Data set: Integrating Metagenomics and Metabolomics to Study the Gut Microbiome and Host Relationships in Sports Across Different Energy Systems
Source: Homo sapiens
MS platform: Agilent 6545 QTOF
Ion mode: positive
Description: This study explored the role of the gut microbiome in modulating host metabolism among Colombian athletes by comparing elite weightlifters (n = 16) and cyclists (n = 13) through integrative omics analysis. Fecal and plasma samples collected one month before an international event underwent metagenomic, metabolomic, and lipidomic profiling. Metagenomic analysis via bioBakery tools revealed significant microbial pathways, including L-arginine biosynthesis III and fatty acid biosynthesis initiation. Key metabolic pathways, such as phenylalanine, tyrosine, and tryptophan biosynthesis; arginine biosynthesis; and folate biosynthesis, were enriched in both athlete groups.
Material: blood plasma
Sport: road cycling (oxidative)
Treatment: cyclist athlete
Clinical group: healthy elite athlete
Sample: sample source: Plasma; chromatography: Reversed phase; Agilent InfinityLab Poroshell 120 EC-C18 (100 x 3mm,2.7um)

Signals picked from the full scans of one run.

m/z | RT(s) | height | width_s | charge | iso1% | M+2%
77.039 | 83 | 6.7e4 | 6 | 1 | 7 | -
107.049 | 83 | 2.5e4 | 6 | 1 | 8 | -
166.086 | 83 | 1.9e4 | 6 | 1 | 12 | -
95.049 | 83 | 1.3e4 | 6 | 1 | 9 | -
102.047 | 83 | 1.1e4 | 5 | - | - | -
119.073 | 83 | 1.0e4 | 6 | - | - | -
105.045 | 83 | 1.0e4 | 6 | 1 | 7 | -
923.013 | 113 | 2.2e4 | 553 | - | - | -
126.091 | 120 | 1.5e4 | 7 | 1 | 6 | -
99.948 | 126 | 1.2e4 | 362 | - | - | -
922.010 | 141 | 1.0e5 | 607 | - | - | -
188.071 | 147 | 6.2e5 | 5 | 1 | 13 | 1
146.060 | 147 | 3.5e5 | 5 | 1 | 11 | -
118.065 | 147 | 2.6e5 | 5 | 1 | 9 | -
144.081 | 147 | 2.4e5 | 5 | 1 | 10 | -
132.081 | 147 | 1.0e5 | 5 | 1 | 10 | -
143.073 | 147 | 1.0e5 | 5 | - | - | -
159.092 | 147 | 8.5e4 | 5 | 1 | 15 | 1
170.060 | 147 | 8.0e4 | 5 | 1 | 10 | -
205.097 | 147 | 7.3e4 | 5 | 1 | 13 | 2
117.057 | 147 | 6.4e4 | 5 | - | - | -
115.054 | 147 | 5.8e4 | 5 | 1 | 15 | -
142.065 | 147 | 5.6e4 | 5 | - | - | -
130.065 | 147 | 5.0e4 | 6 | 1 | 16 | -
117.070 | 147 | 2.7e4 | 5 | - | - | -
160.076 | 147 | 1.7e4 | 5 | 1 | 14 | -
78.997 | 159 | 1.2e4 | 369 | - | - | -
188.071 | 177 | 2.6e4 | 4 | 1 | 10 | -
72.937 | 186 | 2.5e4 | 461 | - | - | -
195.088 | 190 | 1.3e4 | 4 | - | - | -
105.034 | 194 | 1.8e4 | 4 | 1 | 9 | -
77.039 | 194 | 1.3e4 | 5 | 1 | 7 | -
585.375 | 194 | 1.1e4 | 10 | 1 | 40 | 10
130.050 | 200 | 3.6e4 | 4 | 1 | 7 | -
287.101 | 200 | 1.2e4 | 4 | 1 | 15 | -
121.051 | 229 | 1.5e4 | 436 | - | - | -
319.165 | 243 | 1.1e4 | 5 | 1 | 21 | -
453.343 | 269 | 1.0e4 | 5 | 1 | 19 | -
304.212 | 275 | 1.4e4 | 4 | - | - | -
130.065 | 317 | 3.1e4 | 4 | 1 | 11 | -
98.984 | 318 | 3.0e4 | 13 | - | - | -
286.202 | 327 | 1.3e4 | 4 | 1 | 15 | -
585.271 | 331 | 1.5e5 | 4 | 1 | 36 | 8
363.217 | 378 | 6.4e4 | 5 | 1 | 21 | 3
288.217 | 380 | 2.8e4 | 4 | 1 | 15 | -
332.243 | 381 | 9.8e3 | 4 | 1 | 21 | -
193.086 | 391 | 9.6e3 | 4 | - | - | -
151.075 | 392 | 4.8e4 | 4 | 1 | 9 | -
165.091 | 392 | 2.6e4 | 4 | 1 | 11 | -
271.206 | 421 | 9.1e3 | 4 | 1 | 22 | -
314.233 | 434 | 2.6e4 | 4 | 1 | 18 | -
314.233 | 449 | 2.2e4 | 4 | 1 | 19 | -
181.086 | 451 | 2.8e4 | 4 | 1 | 9 | -
829.824 | 452 | 2.0e4 | 11 | - | - | -
829.699 | 452 | 1.8e4 | 10 | 1 | 7 | -
737.623 | 452 | 1.5e4 | 10 | - | - | -
948.225 | 452 | 1.4e4 | 11 | - | - | -
948.082 | 452 | 1.4e4 | 11 | 1 | 12 | -
737.512 | 452 | 1.2e4 | 11 | 3 | 103 | -
829.949 | 453 | 1.9e4 | 9 | - | - | -
829.573 | 453 | 1.6e4 | 11 | 2 | 70 | -
948.368 | 453 | 1.2e4 | 12 | - | - | -
947.938 | 453 | 1.1e4 | 12 | 1 | 18 | -
948.511 | 453 | 9.1e3 | 9 | - | - | -
737.734 | 454 | 1.4e4 | 14 | - | - | -
585.272 | 455 | 3.6e5 | 4 | 1 | 36 | 8
432.311 | 461 | 1.0e4 | 4 | 1 | 31 | -
450.321 | 461 | 9.6e3 | 4 | 1 | 22 | -
328.249 | 467 | 1.0e4 | 5 | 1 | 24 | -
316.249 | 471 | 7.2e4 | 4 | 1 | 17 | -
158.154 | 481 | 3.5e4 | 5 | 1 | 11 | -
102.092 | 481 | 9.2e3 | 5 | - | - | -
512.335 | 494 | 2.8e4 | 7 | 1 | 26 | 7
343.296 | 512 | 2.2e4 | 5 | - | - | -
240.233 | 513 | 4.8e4 | 4 | 1 | 14 | -
301.285 | 513 | 2.4e4 | 4 | - | - | -
1093.308 | 515 | 2.8e4 | 7 | - | - | -
1093.181 | 515 | 2.8e4 | 7 | - | - | -
1093.682 | 515 | 1.4e4 | 7 | - | - | -
985.947 | 515 | 1.4e4 | 7 | 3 | 129 | -
1093.808 | 515 | 1.1e4 | 7 | - | - | -
971.830 | 515 | 1.0e4 | 8 | - | - | -
985.835 | 515 | 9.9e3 | 8 | 3 | 203 | -
1093.433 | 516 | 2.3e4 | 8 | - | - | -
1093.055 | 516 | 1.9e4 | 8 | 2 | 124 | -
289.294 | 516 | 1.6e4 | 5 | - | - | -
1092.928 | 516 | 1.0e4 | 10 | 1 | 68 | -
881.854 | 517 | 1.7e4 | 6 | - | - | -
882.054 | 517 | 1.6e4 | 8 | - | - | -
583.256 | 517 | 1.2e4 | 4 | - | - | -
979.724 | 518 | 7.2e4 | 7 | 1 | 5 | -
979.612 | 518 | 5.1e4 | 8 | 3 | 124 | -
980.058 | 518 | 5.0e4 | 8 | - | - | -
979.501 | 518 | 3.5e4 | 7 | 3 | 206 | -
881.954 | 518 | 1.6e4 | 10 | - | - | -
979.390 | 518 | 1.4e4 | 7 | - | - | -
881.753 | 518 | 1.1e4 | 8 | 2 | 80 | -
1085.930 | 519 | 8.7e4 | 8 | 2 | 87 | -
965.829 | 519 | 3.4e4 | 8 | - | - | -
965.383 | 519 | 3.1e4 | 8 | 3 | 129 | -
980.392 | 519 | 1.6e4 | 8 | - | - | -
966.162 | 519 | 1.0e4 | 8 | - | - | -
1086.055 | 520 | 1.0e5 | 9 | - | - | -
1086.180 | 520 | 1.0e5 | 9 | - | - | -
1086.306 | 520 | 9.9e4 | 8 | - | - | -
1086.556 | 520 | 5.6e4 | 8 | - | - | -
1085.804 | 520 | 4.4e4 | 8 | 1 | 49 | -
965.495 | 520 | 4.2e4 | 8 | - | - | -
1086.681 | 520 | 3.6e4 | 7 | 1 | 4 | 8
965.272 | 520 | 1.8e4 | 8 | 3 | 254 | -
633.256 | 520 | 9.4e3 | 4 | 1 | 38 | -
1085.680 | 521 | 1.8e4 | 9 | - | - | -
1073.549 | 521 | 1.8e4 | 9 | - | - | -
288.291 | 522 | 1.7e5 | 4 | 1 | 18 | 2
1073.675 | 522 | 1.5e4 | 7 | - | - | -
1073.423 | 522 | 1.4e4 | 8 | - | - | -
1073.299 | 522 | 1.0e4 | 9 | 2 | 131 | -
1087.312 | 528 | 4.0e4 | 8 | 1 | 5 | -
1087.187 | 528 | 3.8e4 | 8 | 1 | 9 | -
1087.061 | 528 | 2.8e4 | 9 | 2 | 97 | -
1086.935 | 528 | 2.2e4 | 9 | 2 | 155 | -
1087.813 | 528 | 1.5e4 | 8 | - | - | -
149.023 | 529 | 7.7e4 | 5 | 1 | 9 | -
1087.688 | 529 | 1.9e4 | 8 | - | - | -
1071.054 | 529 | 1.8e4 | 8 | 2 | 99 | -
121.029 | 529 | 1.1e4 | 5 | - | - | -
1071.304 | 530 | 2.3e4 | 10 | 1 | 7 | -
1071.430 | 530 | 2.0e4 | 10 | - | - | -
1071.179 | 530 | 2.0e4 | 10 | 1 | 11 | -
1071.680 | 530 | 1.2e4 | 10 | - | - | -
288.291 | 534 | 9.2e5 | 5 | 1 | 21 | 2
106.086 | 535 | 1.9e4 | 5 | 1 | 10 | -
368.280 | 547 | 1.2e4 | 4 | - | - | -
228.269 | 548 | 1.5e4 | 6 | 1 | 10 | 24
288.291 | 549 | 8.3e5 | 5 | 1 | 21 | 2
270.280 | 549 | 1.3e4 | 5 | 1 | 23 | -
230.248 | 550 | 4.4e4 | 4 | 1 | 17 | -
209.117 | 553 | 4.0e4 | 5 | 1 | 17 | -
344.280 | 553 | 2.6e4 | 4 | 1 | 24 | -
244.264 | 553 | 1.2e4 | 5 | - | - | -
332.317 | 555 | 1.4e4 | 4 | 1 | 19 | -
98.984 | 557 | 5.4e4 | 6 | - | - | -
1087.004 | 564 | 9.5e3 | 9 | 2 | 68 | -
1023.356 | 564 | 9.2e3 | 6 | - | - | -
1087.188 | 565 | 1.5e4 | 8 | 1 | 13 | -
1087.128 | 565 | 1.5e4 | 9 | - | - | -
1087.254 | 565 | 1.4e4 | 7 | - | - | -
1087.316 | 565 | 1.3e4 | 6 | 1 | 17 | -
1087.065 | 565 | 1.2e4 | 8 | - | - | -
1079.186 | 566 | 1.8e4 | 7 | 1 | 11 | -
1079.250 | 566 | 1.7e4 | 9 | 1 | 7 | -
1079.063 | 566 | 1.5e4 | 7 | - | - | -
268.264 | 566 | 1.3e4 | 4 | - | - | -
1079.312 | 566 | 1.3e4 | 8 | - | - | -
286.274 | 566 | 1.1e4 | 5 | - | - | -
1079.124 | 567 | 1.4e4 | 10 | 1 | 8 | -
1079.374 | 567 | 1.2e4 | 6 | 1 | 14 | -
1079.000 | 567 | 9.4e3 | 8 | 2 | 88 | -
358.296 | 577 | 9.8e3 | 5 | 1 | 16 | -
623.343 | 588 | 3.4e4 | 4 | 1 | 39 | 8
370.296 | 589 | 1.8e4 | 4 | 1 | 19 | -
329.317 | 591 | 2.5e4 | 5 | 1 | 23 | -
268.264 | 591 | 1.2e4 | 5 | - | - | -
371.328 | 596 | 1.0e4 | 5 | 1 | 26 | -
468.309 | 597 | 6.2e4 | 4 | 1 | 23 | 4
184.073 | 597 | 1.5e4 | 5 | - | - | -
432.238 | 597 | 1.2e4 | 4 | 1 | 25 | -
415.212 | 598 | 3.2e5 | 5 | 1 | 25 | 4
119.085 | 598 | 1.6e5 | 5 | 1 | 11 | -
437.194 | 598 | 6.4e4 | 5 | 1 | 26 | 4
135.080 | 598 | 5.2e4 | 5 | 1 | 10 | -
453.168 | 598 | 4.3e4 | 5 | 1 | 25 | 11
281.138 | 598 | 3.2e4 | 5 | 1 | 19 | -
107.086 | 598 | 2.2e4 | 5 | 1 | 9 | -
251.128 | 600 | 2.9e4 | 4 | 1 | 13 | -
205.122 | 600 | 1.0e4 | 4 | 1 | 14 | -
316.322 | 602 | 1.0e5 | 5 | 1 | 19 | 3
288.254 | 604 | 1.5e4 | 4 | 1 | 22 | -
264.269 | 606 | 2.3e4 | 4 | 1 | 17 | -
380.257 | 606 | 1.4e4 | 4 | 1 | 25 | -
270.316 | 608 | 5.4e4 | 6 | 1 | 19 | -
518.325 | 611 | 1.0e4 | 4 | 1 | 33 | -
299.140 | 612 | 1.2e4 | 4 | - | - | -
585.270 | 612 | 9.3e3 | 4 | 1 | 46 | -
468.310 | 613 | 5.3e5 | 5 | 1 | 23 | 4
490.291 | 613 | 3.0e4 | 4 | 1 | 29 | -
104.107 | 613 | 1.8e4 | 5 | - | - | -
184.074 | 613 | 1.4e4 | 5 | 1 | 8 | -
469.353 | 613 | 1.2e4 | 4 | - | - | -
316.322 | 614 | 5.3e5 | 5 | 1 | 21 | 2
317.358 | 615 | 1.0e4 | 5 | - | - | -
542.324 | 616 | 1.5e4 | 4 | 1 | 32 | -
518.325 | 624 | 7.7e4 | 4 | 1 | 29 | 6
494.325 | 624 | 4.2e4 | 4 | 1 | 29 | 6
184.073 | 624 | 9.4e3 | 6 | 1 | 8 | -
542.325 | 627 | 9.0e4 | 5 | 1 | 29 | 6
316.322 | 628 | 4.6e5 | 4 | 1 | 20 | 2
149.060 | 629 | 2.2e4 | 4 | 1 | 12 | -
337.105 | 629 | 1.5e4 | 4 | 1 | 19 | -
105.033 | 629 | 1.3e4 | 4 | 1 | 10 | -
